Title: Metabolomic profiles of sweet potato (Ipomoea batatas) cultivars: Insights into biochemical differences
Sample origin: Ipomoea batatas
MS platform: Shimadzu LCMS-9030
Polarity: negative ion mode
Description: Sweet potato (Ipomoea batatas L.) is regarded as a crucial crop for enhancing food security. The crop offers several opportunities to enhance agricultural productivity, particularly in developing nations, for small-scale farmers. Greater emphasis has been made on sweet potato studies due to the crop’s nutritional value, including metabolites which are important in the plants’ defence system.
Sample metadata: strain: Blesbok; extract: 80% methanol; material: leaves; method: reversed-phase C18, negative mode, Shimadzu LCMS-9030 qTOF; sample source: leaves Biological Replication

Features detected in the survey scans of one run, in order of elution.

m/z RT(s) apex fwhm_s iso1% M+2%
280.146 477 9.6e2 3 - -
449.055 478 1.8e3 16 88 -
445.350 478 1.1e3 2 - -
447.792 478 1.3e3 2 - -
959.467 478 1.0e3 17 62 -
422.174 478 9.8e2 3 - -
421.851 478 2.1e3 2 - -
449.603 478 1.4e3 6 - -
447.637 478 1.8e3 15 - -
448.467 478 1.5e3 2 - -
421.428 478 1.2e3 2 - -
449.368 478 1.1e3 9 - -
563.172 478 8.8e2 10 - -
913.593 478 8.6e2 9 - -
551.179 478 8.3e2 3 - -
447.204 478 1.6e3 3 - -
421.731 478 1.5e3 4 - -
421.587 478 1.2e3 1 - -
620.261 479 3.3e3 8 - -
421.774 479 2.0e3 3 - -
893.486 479 1.6e3 11 - -
550.181 479 1.3e3 11 - -
447.478 479 1.4e3 2 - -
447.189 479 1.3e3 1 - -
542.135 479 1.0e3 8 - -
960.601 479 2.5e3 11 - -
449.166 479 1.6e3 14 - -
621.266 479 9.5e2 7 - -
422.387 480 2.1e3 2 - -
421.758 480 1.5e3 5 - -
540.136 480 2.1e3 8 41 -
530.176 480 2.0e3 13 47 -
447.466 480 1.5e3 1 - -
422.354 480 3.2e3 1 - -
381.174 480 8.6e2 5 - -
447.870 480 2.6e3 4 - -
421.594 480 2.0e3 1 - -
588.180 480 1.7e3 17 37 -
421.700 480 1.6e3 2 - -
280.170 480 2.7e3 3 - -
576.177 480 1.0e3 17 - -
422.733 481 1.6e3 7 - -
422.588 481 1.4e3 14 83 -
450.138 481 1.0e3 16 - -
451.256 481 1.0e3 15 - -
448.619 481 2.8e3 15 65 -
448.793 481 2.6e3 16 - -
424.245 481 2.6e3 17 29 -
448.666 481 2.2e3 16 - -
422.180 481 2.1e3 1 56 -
421.879 481 1.9e3 3 - -
422.659 481 1.5e3 17 - -
421.790 481 1.2e3 2 - -
421.625 481 1.0e3 4 - -
423.121 481 8.2e2 18 - -
448.857 481 2.2e3 15 - -
253.218 481 1.6e3 5 - -
421.746 481 1.3e3 2 - -
448.513 481 2.5e3 17 - -
422.017 481 1.9e3 3 - -
422.563 481 1.7e3 15 - -
422.053 481 1.5e3 3 - -
845.488 481 1.4e3 7 - -
449.746 481 1.1e3 3 - -
422.148 481 1.1e3 3 - -
447.852 482 3.3e3 4 - -
447.745 482 3.1e3 14 - -
422.608 482 2.1e3 5 - -
949.568 482 1.7e3 6 55 57
422.487 482 1.6e3 15 - -
422.761 482 1.1e3 17 106 -
423.545 482 8.3e2 14 - -
447.592 482 3.2e3 13 86 -
449.568 482 1.7e3 2 - -
311.169 482 1.5e3 8 - -
422.793 482 1.5e3 3 - -
422.535 482 1.3e3 18 - -
506.214 482 1.3e3 18 - -
423.019 482 1.2e3 5 - -
326.188 482 9.1e2 8 - -
450.004 482 8.8e2 3 - -
421.799 482 2.8e3 2 - -
421.566 482 2.4e3 2 - -
447.566 482 2.3e3 4 - -
421.752 482 1.9e3 2 - -
685.482 482 1.7e3 11 - -
448.887 482 1.5e3 16 93 -
184.978 482 1.2e3 4 - -
687.497 482 1.1e3 28 - -
489.280 482 9.3e2 5 - -
421.857 482 2.0e3 4 - -
532.230 482 1.1e3 11 - -
422.953 482 9.4e2 16 - -
421.942 482 9.3e2 7 - -
872.506 482 8.5e2 5 - -
421.540 483 2.0e3 3 - -
422.681 483 1.9e3 3 - -
280.237 483 1.8e3 13 - -
447.992 483 1.8e3 3 - -
449.597 483 1.6e3 3 - -
448.914 483 1.5e3 16 - -
449.715 483 1.3e3 12 - -
409.312 483 1.2e3 7 38 -
449.143 483 1.2e3 5 - -
422.633 483 1.6e3 15 - -
422.118 483 1.0e3 4 - -
448.939 483 9.9e2 2 - -
422.898 483 9.5e2 4 - -
423.150 483 9.1e2 16 - -
422.823 483 8.7e2 18 - -
422.986 483 1.1e3 16 - -
423.464 483 1.0e3 13 - -
422.148 483 9.1e2 1 - -
381.233 483 2.2e3 6 - -
421.609 483 1.2e3 1 - -
550.177 483 1.0e3 4 - -
447.478 483 1.3e3 2 - -
423.599 483 1.0e3 5 - -
355.195 483 9.7e2 1 - -
421.685 484 1.0e3 2 - -
421.745 484 1.6e3 2 - -
134.894 484 2.1e3 14 - -
423.049 484 1.1e3 5 - -
422.411 484 1.0e3 8 - -
421.596 484 1.9e3 2 - -
422.065 484 1.8e3 2 - -
536.389 484 1.0e3 10 - -
422.339 485 2.3e3 7 - -
461.268 485 1.4e3 6 - -
421.728 485 1.1e3 2 - -
422.089 485 1.0e3 6 - -
447.116 485 8.8e2 3 - -
447.870 485 2.3e3 2 - -
265.148 485 1.2e3 6 - -
421.880 485 1.2e3 2 - -
422.706 485 1.6e3 9 39 -
422.183 485 1.8e3 2 - -
447.621 485 1.7e3 2 - -
448.463 485 1.2e3 3 - -
349.206 485 1.1e3 8 - -
421.624 485 9.8e2 1 - -
449.353 485 1.2e3 2 - -
625.200 485 9.6e2 19 - -
489.255 486 3.2e3 3 49 -
482.224 486 1.3e3 6 - -
447.607 486 9.3e2 2 - -
422.460 486 1.5e3 19 - -
423.179 486 1.1e3 9 - -
421.193 486 1.5e3 2 - -
421.639 486 1.2e3 2 - -
359.154 486 8.2e2 5 - -
421.916 486 1.5e3 1 - -
491.253 486 9.7e2 4 - -
448.086 486 9.4e2 2 - -
422.047 487 1.8e3 1 - -
421.758 487 1.4e3 1 - -
422.010 487 1.3e3 4 - -
421.773 487 1.3e3 4 - -
504.159 487 1.1e3 8 - -
550.172 487 9.2e2 4 - -
421.791 488 2.2e3 3 - -
551.176 488 8.8e2 1 - -
447.790 488 8.6e2 2 - -
422.143 488 1.2e3 3 - -
562.164 488 1.1e3 18 - -
448.440 488 1.0e3 3 - -
422.119 488 9.2e2 1 - -
421.728 488 1.9e3 2 - -
448.221 488 1.3e3 2 - -
421.890 489 2.2e3 2 - -
575.171 489 1.6e3 12 - -
422.111 489 1.3e3 2 - -
448.100 489 9.2e2 4 - -
479.196 489 1.8e3 19 - -
447.704 489 1.6e3 2 - -
422.339 489 1.5e3 1 - -
491.230 489 9.8e2 8 - -
422.137 489 8.4e2 1 - -
866.468 490 2.0e3 8 - -
421.504 490 1.3e3 5 - -
654.306 490 1.2e3 9 - -
447.692 490 1.5e3 3 - -
447.532 490 1.4e3 4 - -
136.891 490 8.6e2 19 - -
447.486 490 2.1e3 2 - -
519.214 490 1.9e3 13 - -
421.899 490 1.7e3 3 - -
793.516 490 1.6e3 29 - -
653.303 490 2.7e3 10 - -
421.581 490 1.4e3 3 - -
421.744 490 1.4e3 2 - -
421.519 490 1.1e3 4 116 -
448.397 491 1.9e3 2 - -
659.254 491 1.9e3 9 - -
613.245 491 1.8e3 7 43 -
447.933 491 8.7e2 2 - -
421.821 491 1.2e3 1 - -
421.989 491 1.0e3 2 - -
447.453 491 1.0e3 5 - -
341.198 491 8.2e2 3 - -
541.196 491 1.2e3 10 - -
421.697 491 1.5e3 2 - -
681.233 491 1.0e3 9 52 -
421.571 492 1.0e3 2 - -
422.335 492 1.6e3 3 - -
421.967 492 1.1e3 3 - -
447.352 492 1.3e3 5 - -
404.290 492 1.2e3 7 - -
837.484 492 8.4e2 5 - -
421.669 492 2.1e3 1 - -
422.062 492 8.8e2 2 - -
422.599 492 1.5e3 2 - -
421.599 493 1.9e3 2 - -
422.178 493 1.1e3 4 - -
447.583 493 9.2e2 3 120 -
557.212 493 2.2e3 17 33 -
421.828 493 1.1e3 3 - -
541.318 494 1.8e3 6 - -
421.851 494 1.7e3 1 - -
447.705 494 1.0e3 1 - -
421.554 494 9.9e2 2 - -
421.432 494 9.2e2 9 - -
447.871 494 1.2e3 2 - -
421.917 494 8.6e2 4 - -
421.456 494 1.3e3 3 - -
622.277 494 8.4e2 6 - -
561.155 495 9.4e2 11 - -
621.273 495 1.9e3 7 - -
422.363 495 1.5e3 3 - -
421.941 495 9.1e2 3 - -
448.364 496 1.9e3 3 - -
422.385 496 1.1e3 5 - -
421.659 496 1.2e3 1 - -
421.874 496 1.2e3 3 - -
421.562 496 9.0e2 3 - -
421.738 496 9.9e2 2 - -
421.463 497 1.2e3 3 - -
421.582 497 9.3e2 1 - -
421.333 497 1.0e3 6 - -
817.512 498 8.3e2 3 - -
423.349 498 1.3e3 6 - -
481.206 498 1.1e3 1 - -
423.376 498 2.9e3 18 - -
421.439 498 8.8e2 2 - -
637.268 499 1.5e3 5 48 -
421.515 499 1.2e3 2 - -
447.360 499 1.0e3 3 - -
424.383 499 2.2e3 1 - -
867.480 499 1.6e3 5 - -
279.167 499 9.1e2 3 - -
423.632 499 1.6e3 2 - -
423.983 499 1.1e3 4 - -
423.544 499 8.5e2 3 - -
423.842 500 1.4e3 1 46 -
845.497 500 1.3e3 6 51 -
627.215 500 1.2e3 19 - -
423.914 500 1.1e3 6 - -
424.554 500 9.0e2 7 - -
421.743 500 8.4e2 1 - -
423.626 501 1.3e3 1 - -
423.800 501 8.8e2 2 - -
577.187 501 1.3e3 9 - -
423.868 501 9.2e2 3 - -
424.700 501 8.2e2 7 - -
423.482 501 1.9e3 1 - -
447.402 501 8.5e2 1 - -
424.379 501 2.4e3 2 - -
424.530 501 9.8e2 3 - -
424.751 501 9.5e2 5 - -
543.211 502 1.3e3 10 - -
424.504 502 9.0e2 8 - -
492.244 502 2.9e3 15 28 -
521.230 502 1.6e3 9 - -
847.513 502 1.4e3 6 - -
424.813 502 8.3e2 4 - -
524.180 502 1.7e3 8 - -
423.699 502 1.4e3 2 49 -
426.261 502 1.4e3 8 - -
423.855 502 1.1e3 2 - -
893.495 502 8.5e2 6 - -
424.652 502 8.3e2 6 - -
255.233 502 2.4e3 11 - -
423.472 502 1.5e3 6 - -
563.171 502 1.3e3 9 - -
424.781 502 1.1e3 7 - -
525.179 502 1.1e3 9 - -
423.536 502 9.5e2 8 - -
481.211 503 1.6e3 10 - -
424.628 503 9.9e2 2 - -
424.478 503 9.9e2 8 - -
424.581 503 9.6e2 6 - -
423.959 503 8.3e2 4 - -
424.365 503 2.6e3 2 - -
423.577 503 1.9e3 3 - -
423.747 503 1.2e3 2 - -
423.794 504 1.3e3 3 - -
559.228 504 2.6e3 12 - -
870.503 504 1.2e3 9 - -
424.381 504 1.3e3 3 - -
423.873 504 1.2e3 2 - -
424.078 504 9.3e2 3 - -
564.177 504 9.0e2 9 - -
423.935 504 8.4e2 2 - -
423.630 505 9.0e2 3 - -
423.772 505 9.0e2 4 - -
712.501 505 8.1e2 18 - -
423.699 505 1.8e3 2 - -
423.482 505 1.5e3 1 94 -
473.268 505 1.6e3 6 - -
423.598 505 1.2e3 2 - -
424.609 506 1.1e3 3 - -
423.522 506 1.0e3 1 - -
741.573 507 2.4e3 17 - -
509.289 507 1.1e3 8 - -
423.554 507 1.1e3 1 - -
858.505 507 9.1e2 10 - -
756.510 508 9.7e2 19 - -
423.565 508 8.4e2 1 - -
255.178 508 2.2e3 2 - -
874.527 508 3.0e3 16 - -
854.563 508 1.0e3 16 - -
686.486 508 8.4e2 17 - -
870.524 508 1.1e3 1 - -
424.398 508 8.6e2 1 - -
327.291 509 2.3e3 5 - -
803.566 509 1.1e3 8 - -
875.528 509 8.9e2 16 - -
583.317 509 9.2e2 7 - -
409.312 509 2.6e3 4 - -
537.387 509 9.4e2 7 - -
461.268 509 8.9e2 8 - -
836.567 510 1.2e3 17 - -
779.548 510 1.6e3 14 - -
321.211 510 1.3e3 5 - -
410.315 510 1.1e3 3 - -
458.376 510 1.4e3 6 - -
840.495 510 8.4e2 18 - -
341.270 511 1.4e3 5 - -
424.370 512 1.1e3 4 - -
435.252 512 1.4e3 7 - -
193.051 512 1.2e3 10 - -
412.193 514 2.2e3 11 - -
255.178 514 1.1e3 2 - -
431.196 515 2.0e3 8 - -
470.198 515 1.9e3 4 - -
384.193 515 2.5e3 8 38 -
708.470 515 1.5e3 18 - -
650.460 515 2.4e3 5 63 -
402.164 515 1.6e3 5 43 41
384.936 515 8.3e2 9 - -
248.961 515 1.2e3 7 - -
112.985 516 1.1e3 7 - -
130.944 516 1.7e3 108 - -
433.191 516 9.5e2 9 - -
423.362 517 1.2e3 6 - -
659.262 517 8.7e2 13 - -
507.226 517 9.9e2 8 - -
518.260 518 1.6e3 12 36 -
281.184 518 1.5e3 4 - -
457.333 519 1.3e3 6 - -
485.283 519 9.8e2 7 - -
585.243 519 1.4e3 9 - -
549.195 520 1.3e3 9 51 -
817.511 520 1.7e3 19 - -
449.412 521 1.7e3 8 - -
818.515 522 8.5e2 10 - -
509.289 522 9.0e2 7 - -
816.504 523 1.9e3 27 - -
449.396 524 2.5e3 4 - -
998.374 524 1.6e3 10 - -
962.396 524 2.5e3 10 - -
964.395 525 3.1e3 10 - -
966.393 525 2.5e3 11 34 60
764.528 525 9.9e2 6 - -
965.399 526 8.2e2 8 - -
960.398 527 1.3e3 8 - -
515.354 527 1.6e3 5 44 -
395.227 528 9.7e2 4 - -
144.923 528 1.3e3 16 - -
480.311 531 2.6e3 9 - -
449.393 531 1.4e3 2 - -
821.544 533 9.8e2 11 - -
341.307 534 9.0e2 4 - -
525.358 534 8.6e2 13 - -
409.439 536 1.3e3 1 - -
409.224 536 9.7e2 1 - -
673.266 537 8.9e2 5 - -
607.284 539 1.5e3 5 - -
737.498 541 9.9e2 28 - -
710.341 541 1.4e3 10 - -
515.279 541 1.7e3 17 - -
709.338 542 2.8e3 11 - -
433.324 542 1.1e3 4 - -
531.244 542 9.8e2 5 - -
736.494 543 2.0e3 26 - -
713.513 545 1.2e3 56 - -
707.467 546 2.3e3 60 - -
536.389 549 1.8e3 95 - -
387.291 551 3.0e3 6 28 -
457.333 553 2.9e3 5 42 -
